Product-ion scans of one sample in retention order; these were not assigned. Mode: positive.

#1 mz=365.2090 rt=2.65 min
141.1016 15
147.1120 21
157.0961 22
185.1644 100
186.1673 16
209.0918 10
213.1594 41
259.1360 11
262.1388 30
269.1548 10
284.1268 17
333.1736 19
356.2068 27
365.2083 39

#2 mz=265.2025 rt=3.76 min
126.0916 6
198.1540 20
199.1607 5
207.1600 11
235.1711 15
244.1792 60
245.1852 6
265.2021 100

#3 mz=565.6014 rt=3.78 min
129.1008 14
130.0853 5
147.1134 6
213.0858 6
226.1209 12
227.1199 6
240.1332 10
244.1245 10
262.1360 5
332.1294 5
391.1957 5
427.2113 4
559.6021 5
565.6025 100

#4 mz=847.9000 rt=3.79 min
129.1012 35
226.1158 9
244.1296 13
262.1399 19
344.1120 8
355.1523 15
373.1742 9
409.2086 11
410.2090 7
470.2160 8
537.2934 12
585.2512 12
807.9974 8
847.9016 100

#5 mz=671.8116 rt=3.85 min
110.0704 17
166.0597 8
218.1098 9
235.1181 9
397.6792 9
432.1971 9
441.2008 10
441.6920 7
481.1956 7
549.7523 12
550.2580 7
554.7579 8
663.3062 7
671.8108 100

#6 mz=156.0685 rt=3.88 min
114.0391 11
121.0483 5
122.0535 8
130.0685 9
154.0664 7
156.0685 100

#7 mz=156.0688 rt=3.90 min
109.0455 8
114.0430 7
115.0496 6
116.0579 3
121.0494 7
122.0545 3
127.0467 5
130.0702 8
156.0685 100

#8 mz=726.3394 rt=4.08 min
129.1027 72
222.1281 7
226.1181 11
240.1323 17
241.1355 8
244.1291 14
294.1781 15
337.1448 10
344.1254 7
373.1679 8
415.1651 7
544.2024 22
672.3087 6
726.3401 100

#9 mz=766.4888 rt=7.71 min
104.1075 9
313.2739 5
459.2451 44
460.2476 17
518.3207 100
518.3972 4
519.3244 34
520.3301 8

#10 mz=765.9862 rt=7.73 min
104.1078 12
184.0729 8
313.2693 4
459.2474 46
460.2474 21
496.3336 4
518.3188 100
519.3272 27
520.3297 4
627.5191 6

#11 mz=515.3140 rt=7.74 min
104.1085 36
146.9823 24
313.2730 30
459.2487 100
460.2492 6
515.3125 5

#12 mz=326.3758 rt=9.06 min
186.2212 16
326.3769 100

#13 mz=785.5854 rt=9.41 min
124.9968 9
146.9825 10
184.0725 100
185.0743 8
310.9186 7
582.8737 6
781.5534 9
782.5615 5
783.5643 6
785.5874 21

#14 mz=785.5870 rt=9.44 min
146.9787 8
174.9543 6
184.0726 100
185.0742 16
310.9267 9
582.8755 6
605.4893 5
781.5548 7
782.5480 12
785.5824 14

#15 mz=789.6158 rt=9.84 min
146.9815 6
184.0731 100
185.0757 9
785.5821 16
786.5836 5
787.5901 5
789.6138 12

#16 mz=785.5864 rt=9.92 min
125.0014 5
146.9816 5
184.0734 100
185.0759 7
781.5582 6
782.5597 4
785.5865 15

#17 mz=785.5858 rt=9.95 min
125.0011 5
146.9806 9
184.0728 100
185.0752 5
781.5517 10
782.5554 9
785.5824 19

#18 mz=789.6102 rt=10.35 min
124.9995 4
146.9792 5
184.0721 100
185.0747 12
186.0739 7
785.5836 24
786.5869 14
787.5816 7
789.6066 9

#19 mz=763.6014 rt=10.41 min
184.0727 100
185.0765 14
186.0780 8
759.5724 24
760.5731 14
761.5692 5
763.5912 6

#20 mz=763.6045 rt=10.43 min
125.0012 5
184.0728 100
185.0758 15
186.0789 5
759.5698 22
760.5763 16
761.5780 4

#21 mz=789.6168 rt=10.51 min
184.0730 100
185.0779 9
785.5878 20
786.5861 14
787.5977 4

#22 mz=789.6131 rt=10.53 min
124.9995 4
146.9815 5
184.0724 100
185.0760 11
785.5821 14
786.5847 12
789.6092 7

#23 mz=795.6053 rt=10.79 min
125.0006 6
146.9828 10
184.0722 100
185.0768 18
186.0737 5
784.5678 4
785.5925 6
790.5744 4
791.5701 8
792.5807 16
793.5804 9
795.6003 34

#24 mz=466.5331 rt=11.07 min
242.2819 4
466.5333 100

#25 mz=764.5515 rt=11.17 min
125.0003 6
146.9802 8
184.0725 100
764.5497 10

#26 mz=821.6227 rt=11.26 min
146.9815 17
184.0733 100
635.5125 8
758.5161 9
816.5922 5
817.5851 10
818.5928 14
819.5815 7
821.6181 15

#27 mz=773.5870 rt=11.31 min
124.9971 4
184.0719 100
185.0753 13
768.5724 5
769.5854 26
770.5881 16
773.5794 9

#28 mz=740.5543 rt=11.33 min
146.9807 23
184.0733 100
200.9505 11
472.8984 6
535.4954 6
603.5331 9
681.4781 7
682.4888 7
738.5336 6
740.5541 62

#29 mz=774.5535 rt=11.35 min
184.0739 100
185.0737 21
740.5481 9
770.5963 10
771.5974 6
772.5768 43

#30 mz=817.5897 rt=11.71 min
125.0000 8
146.9794 9
184.0715 100
185.0747 22
810.5884 7
813.6207 6
814.6659 19
815.6871 9
817.5856 12

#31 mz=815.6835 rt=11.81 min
124.9987 5
184.0723 100
185.0749 12
186.0731 9
811.5980 24
812.6001 19
813.5979 4
813.6754 6

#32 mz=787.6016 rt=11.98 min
184.0718 100
185.0719 5
578.5208 4
783.5694 14
784.5712 14
787.5993 16

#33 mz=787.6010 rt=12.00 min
125.0008 6
146.9798 7
184.0723 100
185.0755 6
783.5656 11
784.5760 10
785.5835 5
787.6000 13

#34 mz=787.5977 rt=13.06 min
146.9786 6
184.0718 100
185.0777 9
337.2603 5
514.8867 4
782.5634 6
783.5634 10
787.5960 24

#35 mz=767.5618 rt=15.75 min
146.9809 15
184.0723 100
226.9474 6
542.4786 6
583.4718 10
625.5048 6
666.4775 8
725.5523 13
726.5693 12
752.5117 7
756.5486 12
763.5938 8
764.5557 11

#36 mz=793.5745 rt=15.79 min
146.9787 6
184.0735 100
185.0749 13
622.4858 5
745.4808 6
778.5383 5
782.5682 22
783.5791 7
790.5708 11
791.5811 5
793.5736 8

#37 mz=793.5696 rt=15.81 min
146.9808 6
184.0725 100
185.0758 6
621.4799 9
666.4740 5
725.5464 6
745.4692 8
746.4710 5
782.5649 18
783.5676 11
786.5853 5
790.5739 6
791.5717 7

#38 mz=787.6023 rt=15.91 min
184.0738 100
185.0764 12
783.5721 14
784.5767 10
787.6025 7

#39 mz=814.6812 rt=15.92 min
146.9841 7
184.0726 100
185.0747 9
186.0787 5
489.2546 9
810.5859 11
811.6097 10
812.5425 5
812.6047 23
814.6859 9

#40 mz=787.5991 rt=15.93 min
184.0729 100
185.0760 13
783.5684 14
784.5728 12
785.5751 4
787.6006 7

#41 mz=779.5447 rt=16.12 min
184.0728 100

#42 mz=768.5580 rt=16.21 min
124.9999 10
146.9813 15
184.0718 100
185.0764 6
523.4682 8
621.4843 6
627.5291 9
647.4868 7
706.5319 6
725.5387 6
728.5134 25
730.5311 6
732.5578 15
754.5250 17

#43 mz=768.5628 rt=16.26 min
125.0032 8
146.9810 16
184.0728 100
185.0743 9
625.5142 8
706.5408 9
728.5158 15
729.5246 11
732.5504 20
733.5347 10
754.5261 18
755.5378 12
766.5754 16
768.5736 20

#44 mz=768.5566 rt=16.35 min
146.9815 13
184.0731 100
571.4646 5
621.4913 6
628.5355 6
695.4680 7
728.5295 15
729.5204 6
732.5524 8
733.5594 5
754.5381 20
755.5308 6
756.5552 6
766.5829 11

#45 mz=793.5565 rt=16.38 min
124.9992 8
146.9823 14
184.0722 100
185.0751 7
545.4547 6
575.4973 7
605.5454 9
606.5519 6
651.5302 9
652.5397 10
732.5553 8
733.5646 11
754.5288 8
780.5411 7

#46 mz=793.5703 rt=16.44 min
146.9820 11
184.0726 100
186.0820 7
605.5463 7
606.5516 6
651.5240 7
728.5133 11
732.5479 8
733.5392 11
734.5565 6
745.4584 5
754.5328 12
755.5377 7
780.5557 8

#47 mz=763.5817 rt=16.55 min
124.9995 4
184.0730 100
185.0765 8
759.5726 22
760.5780 32
761.5809 18

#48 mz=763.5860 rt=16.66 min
125.0000 6
184.0735 100
185.0777 19
186.0749 5
759.5724 26
760.5803 23
761.5861 14

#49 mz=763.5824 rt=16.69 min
125.0021 4
184.0735 100
185.0757 22
186.0783 6
759.5739 22
760.5799 21
761.5820 11

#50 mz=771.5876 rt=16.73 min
146.9816 19
184.0735 100
185.0756 18
186.0795 6
575.5081 7
627.5476 7
721.4771 6
754.5386 8
755.5327 10
758.5677 36
759.5757 16
767.5807 9
768.5780 17
769.5544 10

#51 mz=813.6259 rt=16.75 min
125.0003 6
146.9839 8
184.0729 100
185.0771 4
186.0804 5
207.9999 6
627.5286 6
758.5616 7
780.5493 8
809.5842 9
809.6887 4
810.5878 10
811.6201 6
813.6176 14

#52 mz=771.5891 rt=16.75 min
146.9826 12
184.0733 100
185.0776 9
186.0756 8
239.2370 4
575.5015 5
754.5382 8
755.5464 6
756.5442 5
758.5681 26
759.5750 13
767.5693 18
768.5854 9
769.5486 8

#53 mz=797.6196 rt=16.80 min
146.9812 8
184.0729 100
185.0807 7
195.0041 9
605.5540 15
780.5629 7
781.5516 6
782.5610 7
793.5905 10
794.5948 7
795.5554 5
795.6133 7
797.6282 8

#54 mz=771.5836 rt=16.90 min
109.0985 5
125.0008 6
146.9827 13
184.0727 100
185.0757 15
279.2713 5
627.5288 12
754.5250 7
755.5294 7
758.5647 19
759.5718 22
760.5798 6
767.5817 20
768.5711 10

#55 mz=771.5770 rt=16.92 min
146.9825 19
164.0082 8
184.0730 100
185.0766 10
341.3150 6
627.5378 18
628.5341 9
733.5540 6
754.5397 13
758.5771 15
759.5746 7
767.5788 27
768.5655 23
769.5648 15

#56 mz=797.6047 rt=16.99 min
146.9816 18
184.0721 100
186.0764 8
575.5073 9
606.5432 9
623.5027 11
755.4784 8
758.5726 8
780.5518 18
781.5669 14
782.5558 9
793.5964 10
794.5838 10
797.6071 11

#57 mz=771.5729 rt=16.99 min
146.9813 24
184.0725 100
186.0775 8
341.3062 9
627.5292 31
628.5319 22
629.5367 9
754.5307 16
755.5347 8
758.5659 25
759.5723 10
767.5767 12
768.5583 28
769.5578 22

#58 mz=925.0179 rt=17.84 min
677.9750 4
789.9866 4
922.0105 100
923.0146 30

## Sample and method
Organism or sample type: Homo sapiens
Instrument: maXis
Study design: Explanted lungs from three cystic fibrosis patients were sectioned and the tissue pieces extracted for untargeted LC-MS/MS metabolomics. The aim was to map the chemical environments, including drugs and microbial metabolites, within and between lungs.
Run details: material: lung tissue; clinical group: cystic fibrosis; extract: ethyl acetate:methanol:water 2:2:1
Data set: Cystic Fibrosis Human lung tissue
Repository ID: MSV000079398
